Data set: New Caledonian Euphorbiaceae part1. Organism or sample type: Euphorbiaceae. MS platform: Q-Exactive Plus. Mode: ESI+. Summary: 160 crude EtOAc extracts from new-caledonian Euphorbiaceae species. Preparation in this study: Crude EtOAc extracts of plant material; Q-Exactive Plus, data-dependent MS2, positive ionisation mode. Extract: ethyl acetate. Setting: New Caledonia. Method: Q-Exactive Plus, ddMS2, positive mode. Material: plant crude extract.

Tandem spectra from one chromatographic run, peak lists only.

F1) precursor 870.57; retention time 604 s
# mz	rel_int
459.218	1566
460.225	679
461.232	324
492.252	391
519.239	787
531.240	523
532.245	417
533.255	10000
592.268	3525
593.276	9648

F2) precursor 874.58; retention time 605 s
# mz	rel_int
459.218	556
460.222	1323
461.227	1390
462.232	819
493.258	331
520.243	437
521.245	452
522.252	330
533.255	2866
534.258	8633
535.261	8193
536.264	1918
579.248	353
592.269	565
593.273	4302
594.278	10000
595.282	9536
596.284	2209

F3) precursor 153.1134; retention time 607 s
# mz	rel_int
58.066	688
59.061	931
68.050	790
70.066	1886
71.061	971
83.061	847
85.076	877
95.061	3235
97.076	1093
109.076	1318
110.071	1675
111.080	1030
111.092	3306
112.087	7324
122.071	701
135.091	692
136.087	5674
153.113	10000

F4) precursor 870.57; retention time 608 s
# mz	rel_int
459.218	1451
460.225	672
461.232	345
492.253	401
519.239	738
531.240	502
532.245	466
533.255	10000
592.268	3535
593.276	9595

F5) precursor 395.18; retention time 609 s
# mz	rel_int
57.071	487
69.070	314
81.070	350
83.086	361
95.086	322
98.097	10000
99.100	406
147.117	339
182.154	1566
311.117	5254
312.121	677

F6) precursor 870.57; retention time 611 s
# mz	rel_int
459.218	1501
460.224	652
461.233	317
492.253	449
519.238	786
531.240	565
532.245	477
533.255	10000
591.259	306
592.268	3650
593.276	9893

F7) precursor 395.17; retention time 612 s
# mz	rel_int
57.071	333
98.097	10000
182.154	1683
311.117	4824
312.120	639

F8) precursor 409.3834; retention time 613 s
# mz	rel_int
69.070	2803
81.070	5137
95.086	10000
107.086	2448
109.101	5698
119.086	1267
121.101	3694
123.117	4348
133.101	1228
135.117	2927
137.132	6411
147.117	1388
149.132	2603
161.132	1225
175.149	1687
177.164	1357
231.210	2228
271.242	1709

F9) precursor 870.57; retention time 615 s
# mz	rel_int
459.218	1600
460.224	679
461.234	363
492.252	328
519.239	785
531.240	526
532.246	406
533.255	10000
592.268	3870
593.276	9517

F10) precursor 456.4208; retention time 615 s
# mz	rel_int
57.071	324
60.045	1389
69.070	284
70.066	363
71.086	351
81.070	2095
93.070	377
95.086	623
97.102	275
107.086	413
109.101	367
121.102	295
123.117	318
133.101	249
135.117	314
147.117	263
397.382	360
456.420	10000

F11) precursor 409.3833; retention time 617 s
# mz	rel_int
69.071	2440
81.070	5635
83.086	1377
95.086	10000
107.086	1805
109.101	6108
111.117	1475
121.101	3164
123.117	3586
133.101	1547
135.117	2654
137.133	6313
147.117	1260
149.132	2839
161.133	1484
163.148	1337
231.211	2812
271.242	1593

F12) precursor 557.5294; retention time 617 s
# mz	rel_int
55.055	2629
57.071	6011
67.055	3735
69.070	5449
71.086	4624
81.070	7729
83.086	3896
85.102	3162
93.070	4363
95.086	10000
97.101	3843
107.086	5273
109.101	6685
121.101	5869
123.117	2952
135.117	5972
149.132	4983
163.148	2703

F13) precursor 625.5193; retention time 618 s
# mz	rel_int
81.070	375
195.099	1183
209.115	729
235.130	2261
249.146	1240
275.162	2472
289.177	1007
347.182	1046
347.219	10000
348.223	1510

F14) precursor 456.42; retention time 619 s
# mz	rel_int
57.071	313
60.045	1188
70.066	582
71.086	351
81.070	1838
85.102	315
93.070	470
95.086	530
97.101	243
105.070	251
107.086	335
109.101	339
135.116	268
147.116	332
161.132	311
397.384	325
438.409	323
456.419	10000

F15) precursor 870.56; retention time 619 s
# mz	rel_int
459.217	1488
460.224	639
461.232	306
492.251	360
519.238	688
531.239	382
532.245	387
533.254	10000
592.267	3379
593.275	6548

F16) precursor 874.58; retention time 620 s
# mz	rel_int
459.218	618
460.222	1649
461.227	1730
462.233	903
463.240	428
493.255	509
494.259	356
520.241	486
521.246	618
533.255	3601
534.258	10000
535.262	9819
536.265	2101
592.269	706
593.273	3987
594.278	8643
595.282	7515
596.285	1920

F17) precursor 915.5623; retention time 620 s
# mz	rel_int
475.210	1077
476.219	961
503.251	743
531.240	4062
532.243	1365
533.259	777
535.234	1227
548.242	1070
549.250	10000
550.253	2485
577.245	6343
578.248	1488
591.260	3020
592.265	1283
608.263	2559
609.271	6465
610.275	1348
637.266	2302

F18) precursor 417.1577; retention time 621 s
# mz	rel_int
65.999	268
98.097	2008
151.076	313
182.154	875
183.158	66
236.010	283
297.277	76
373.148	91
375.163	64
387.162	304
388.168	328
389.176	529
401.182	615
402.137	105
402.187	853
403.195	790
417.162	10000

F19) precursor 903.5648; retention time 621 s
# mz	rel_int
459.219	6084
460.224	4438
492.250	2502
503.248	2629
519.242	8008
520.249	3647
531.241	8599
532.246	3206
533.259	7461
537.255	4792
547.234	3623
565.247	5376
582.244	2566
591.263	5664
592.269	10000
593.250	4231
597.273	4678
625.266	5332

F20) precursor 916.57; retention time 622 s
# mz	rel_int
475.211	1203
476.218	1497
531.240	4136
532.244	2656
533.254	1158
535.234	1108
548.241	1061
549.251	10000
550.254	5117
577.246	5308
578.248	3418
591.262	2913
592.266	2188
608.264	2252
609.271	5977
610.275	3120
637.267	2161
638.270	1488

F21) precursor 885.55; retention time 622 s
# mz	rel_int
69.071	711
475.208	1744
477.228	848
501.233	916
503.244	783
519.245	1289
531.244	748
533.251	868
535.232	1843
546.228	1137
547.235	10000
548.240	2737
549.251	4343
575.230	1261
579.261	685
593.238	665
607.255	3599
608.263	4121

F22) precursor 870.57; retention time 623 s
# mz	rel_int
459.218	1564
460.224	620
492.253	396
519.239	761
531.240	388
532.246	390
533.255	10000
592.268	3442
593.276	5952

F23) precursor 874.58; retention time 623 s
# mz	rel_int
459.218	611
460.222	1628
461.226	1666
462.233	878
492.248	334
493.256	425
519.235	304
520.242	560
521.247	607
533.255	3611
534.258	10000
535.261	9873
536.264	2185
592.269	629
593.273	3696
594.278	7783
595.282	6782
596.285	1866

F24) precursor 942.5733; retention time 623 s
# mz	rel_int
459.219	7207
460.224	4468
475.211	2930
492.257	2440
519.242	6997
520.247	3030
531.240	9175
532.246	4026
533.257	9233
534.264	2191
535.233	2764
547.233	3184
549.250	2411
579.223	3408
591.262	4399
592.268	10000
593.271	2915
608.263	5659

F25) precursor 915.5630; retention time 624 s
# mz	rel_int
475.211	1240
476.218	988
503.248	1016
531.240	5190
532.244	1653
533.258	933
535.234	1072
548.241	1125
549.250	10000
550.254	2235
577.245	5952
578.248	1483
591.260	3684
592.266	1525
608.263	2485
609.271	6001
610.275	1504
637.265	2498

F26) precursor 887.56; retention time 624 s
# mz	rel_int
475.211	3147
476.216	2467
477.227	1753
520.238	1044
531.240	2561
533.250	1375
535.234	4102
536.238	2244
547.235	2803
548.239	4126
549.249	10000
550.254	4485
577.245	1263
591.262	1382
593.237	1147
607.254	1647
608.262	6963
609.267	4761

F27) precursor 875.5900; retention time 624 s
# mz	rel_int
460.221	1152
461.226	1746
462.231	1343
463.237	604
494.259	399
520.241	459
521.246	651
522.250	503
533.255	1731
534.258	6553
535.261	10000
536.264	6714
537.267	1149
593.272	1643
594.277	5522
595.281	8096
596.284	5059
597.288	1017

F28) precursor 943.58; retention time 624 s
# mz	rel_int
459.219	6289
460.224	6289
461.228	2490
519.244	7065
520.246	5576
531.240	8359
532.244	5684
533.256	10000
534.261	4775
535.233	2559
547.234	3015
549.248	2668
579.222	4031
591.261	4106
592.268	9893
593.272	5781
608.262	5586
609.268	3147

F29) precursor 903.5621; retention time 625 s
# mz	rel_int
267.149	2512
459.218	7603
460.224	5366
519.241	9111
520.247	4128
531.240	9604
532.246	4243
533.257	9585
537.254	4390
547.232	2722
565.245	5674
581.241	2769
582.245	2527
591.262	5293
592.269	10000
593.249	4827
597.272	6021
625.266	6392

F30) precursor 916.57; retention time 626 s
# mz	rel_int
475.209	1326
476.216	1101
531.239	4404
532.243	2773
533.255	1309
535.234	1057
548.241	1120
549.250	10000
550.253	5503
577.245	5063
578.248	2791
591.261	3057
592.265	2280
608.262	2104
609.270	5908
610.274	3005
637.265	2130
638.267	1187

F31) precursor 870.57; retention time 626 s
# mz	rel_int
459.218	1676
460.224	666
461.233	328
492.252	385
519.239	823
531.240	468
532.246	417
533.255	10000
592.268	3521
593.276	5811

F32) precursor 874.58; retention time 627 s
# mz	rel_int
459.218	586
460.221	1761
461.226	1760
462.233	990
463.240	355
493.255	455
519.235	324
520.242	533
521.245	662
533.255	3477
534.258	10000
535.261	9849
536.264	2307
592.269	645
593.273	3840
594.278	8271
595.282	6812
596.284	1782

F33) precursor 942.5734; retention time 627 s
# mz	rel_int
459.218	7119
460.224	4563
475.211	2466
492.254	2549
505.223	2124
519.243	7241
520.245	3000
531.240	9019
532.246	3567
533.257	8613
535.233	2693
547.234	2837
549.250	2107
579.222	3625
591.261	4749
592.268	10000
593.272	2739
608.263	5308

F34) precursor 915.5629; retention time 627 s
# mz	rel_int
475.211	1078
476.218	993
503.248	943
531.240	4307
532.244	1318
533.258	991
535.235	1371
548.242	1131
549.250	10000
550.253	2465
577.245	5176
578.248	1455
591.260	3455
592.265	1340
608.263	2203
609.270	5962
610.276	1197
637.265	2183

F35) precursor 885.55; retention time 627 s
# mz	rel_int
475.208	2161
476.216	825
477.229	849
501.234	967
519.244	1606
531.243	774
533.262	2131
535.231	2045
546.227	1008
547.234	10000
548.239	2969
549.250	5796
575.229	1356
579.251	839
593.238	898
606.263	838
607.255	4265
608.263	5840

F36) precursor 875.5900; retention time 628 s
# mz	rel_int
460.221	1118
461.225	1753
462.231	1157
463.237	564
494.257	375
520.239	384
521.245	545
522.248	438
533.255	1649
534.258	6753
535.261	10000
536.264	6831
537.268	1174
593.273	1713
594.277	5410
595.281	8345
596.284	5332
597.288	1052

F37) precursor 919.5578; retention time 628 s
# mz	rel_int
475.213	3391
476.218	1610
477.227	1604
519.242	2035
535.234	3916
536.237	1738
547.235	4192
548.241	2343
549.251	8647
550.252	2147
565.251	1754
567.225	2203
579.250	1812
580.267	1516
581.241	3594
607.257	5215
608.263	10000
609.266	2498

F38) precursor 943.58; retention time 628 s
# mz	rel_int
459.217	6426
460.224	5981
475.213	2419
492.253	2542
519.243	6763
520.246	4814
531.240	8867
532.244	6025
533.257	8208
534.264	3743
535.234	2805
547.234	2400
579.222	3708
591.263	3928
592.268	10000
593.273	5410
608.262	4910
609.268	2717

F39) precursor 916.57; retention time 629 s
# mz	rel_int
475.211	1194
476.217	1167
531.239	3647
532.242	2178
533.255	1020
535.232	1132
548.241	963
549.250	10000
550.253	5503
577.244	5146
578.248	3054
591.259	2561
592.264	1903
608.262	2219
609.269	5913
610.274	3074
637.265	1876
638.268	1399

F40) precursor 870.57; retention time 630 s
# mz	rel_int
459.218	1508
460.225	648
461.232	307
492.253	369
519.239	765
531.240	424
532.246	399
533.255	10000
592.268	3425
593.276	5864

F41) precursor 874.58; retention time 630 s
# mz	rel_int
459.218	578
460.222	1539
461.227	1676
462.233	958
463.240	368
492.250	401
493.254	527
520.242	587
521.244	568
533.255	3354
534.258	10000
535.261	9971
536.264	2175
592.269	626
593.273	3843
594.278	7998
595.282	6851
596.285	1670

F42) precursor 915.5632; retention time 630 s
# mz	rel_int
475.212	1008
476.219	1057
503.253	616
531.240	3018
532.244	1052
533.258	773
535.234	919
548.242	1285
549.250	10000
550.253	2239
577.245	5376
578.249	1273
591.260	2642
592.264	838
608.263	2096
609.270	5586
610.273	1176
637.266	2432

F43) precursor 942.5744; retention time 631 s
# mz	rel_int
459.218	6445
460.225	4504
475.210	2384
492.256	2181
505.222	2228
519.243	7188
520.247	2925
531.240	8672
532.245	4109
533.257	7974
535.234	2588
547.235	3696
549.252	2472
579.222	3591
591.263	4143
592.269	10000
593.273	2515
608.264	5664

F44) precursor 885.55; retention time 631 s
# mz	rel_int
475.208	2220
477.229	942
501.234	939
519.246	1552
531.244	818
533.259	3157
534.255	975
535.229	2390
546.227	1091
547.234	10000
548.238	3059
549.250	5640
575.228	1437
579.258	848
593.239	853
606.264	890
607.257	4280
608.262	5483

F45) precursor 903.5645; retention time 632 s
# mz	rel_int
459.219	5483
460.226	5049
519.241	8506
531.242	7632
532.246	4751
533.258	8149
537.251	5435
547.233	5234
564.273	5122
565.249	5889
591.264	4631
592.269	10000
593.251	3877
597.272	5146
608.261	8501
609.266	6401
624.291	5288
625.271	5547

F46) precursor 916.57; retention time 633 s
# mz	rel_int
475.211	1189
476.216	1302
531.239	2529
532.243	1611
535.233	1225
548.242	1249
549.250	10000
550.253	4719
577.245	5132
578.247	3149
579.257	1119
591.261	1880
592.263	1316
608.263	1967
609.270	5718
610.274	2964
637.265	1984
638.269	1255

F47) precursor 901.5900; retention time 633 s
# mz	rel_int
475.214	1300
476.220	766
531.241	1450
535.235	3179
536.238	682
547.234	4014
548.239	2074
549.251	1115
563.267	7642
564.271	2212
575.229	763
591.261	710
607.256	7930
608.263	10000
609.266	2200
622.278	1376
623.288	7354
624.290	2185

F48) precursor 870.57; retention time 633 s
# mz	rel_int
459.218	1499
460.225	645
461.233	319
492.253	361
519.240	777
531.240	450
532.247	409
533.256	10000
592.269	3564
593.277	6211

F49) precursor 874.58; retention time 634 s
# mz	rel_int
459.218	695
460.221	1554
461.226	1530
462.233	997
463.241	366
493.254	480
519.235	342
520.241	517
521.244	572
533.255	3435
534.258	10000
535.262	9717
536.265	2025
592.268	641
593.273	3635
594.278	8301
595.282	6812
596.285	1719

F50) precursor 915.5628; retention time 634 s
# mz	rel_int
475.213	1050
476.218	1377
503.252	801
531.239	3140
532.243	878
535.233	1257
548.241	1287
549.249	10000
550.253	2256
577.245	6504
578.248	1746
591.260	1742
592.263	870
607.259	858
608.262	2415
609.270	5967
610.273	1448
637.265	2988

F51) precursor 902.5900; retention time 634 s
# mz	rel_int
475.212	1096
476.217	1017
531.240	1791
535.234	2563
536.237	1174
547.233	2817
548.238	2429
549.248	1527
563.266	5698
564.269	3618
565.251	1045
591.264	810
592.270	996
607.255	5957
608.261	10000
609.265	4387
623.285	5557
624.289	3440

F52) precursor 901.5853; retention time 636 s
# mz	rel_int
475.211	1198
476.216	859
489.227	531
531.240	745
535.234	3264
536.237	745
547.234	3567
548.240	2297
549.248	1031
563.267	8247
564.271	2002
591.263	690
607.255	8379
608.262	10000
609.266	2301
622.281	1282
623.287	8608
624.288	2118

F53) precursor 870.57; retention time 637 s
# mz	rel_int
459.218	1595
460.224	693
461.232	379
492.252	396
519.239	767
531.239	541
532.245	493
533.255	10000
534.258	317
577.245	303
591.260	329
592.268	3547
593.276	6694

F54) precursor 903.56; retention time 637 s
# mz	rel_int
459.218	2949
460.225	10000
461.230	3118
492.253	6914
505.219	3442
519.240	6416
520.248	3433
531.239	3840
533.256	2864
547.240	2350
563.267	2729
564.269	5518
591.261	2485
607.256	2805
608.259	7349
609.264	7231
624.290	4902
825.529	4495

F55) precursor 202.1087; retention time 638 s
# mz	rel_int
79.029	439
93.045	425
120.056	1338
121.063	373
161.082	10000
162.087	612
175.098	321
179.092	676
202.108	1377

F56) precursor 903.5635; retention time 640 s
# mz	rel_int
459.217	2410
460.225	10000
461.230	3623
473.233	1418
492.252	6450
493.256	1659
505.222	3250
515.244	1213
519.239	6567
520.244	3054
531.239	1028
533.255	1926
547.275	2058
575.267	1146
593.278	1429
606.284	1278
635.285	2339
825.531	2180

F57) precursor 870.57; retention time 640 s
# mz	rel_int
459.217	1528
460.224	658
461.232	333
492.252	370
519.238	781
531.240	529
532.245	482
533.255	10000
577.244	327
591.260	338
592.268	3521
593.276	7017

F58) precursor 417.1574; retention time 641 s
# mz	rel_int
98.097	2476
151.075	1219
182.154	954
236.010	360
382.286	191
417.157	10000

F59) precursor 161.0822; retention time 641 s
# mz	rel_int
67.030	452
68.050	1348
79.030	2043
80.037	1709
81.045	437
93.045	2617
95.061	678
96.045	593
105.070	387
107.061	368
119.061	633
120.056	6162
121.064	5586
133.064	557
134.071	2203
135.067	417
138.066	704
161.082	10000

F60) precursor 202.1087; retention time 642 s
# mz	rel_int
79.029	503
93.045	599
120.056	1681
121.064	454
134.071	626
161.082	10000
162.086	727
175.098	339
179.092	539
202.109	1133
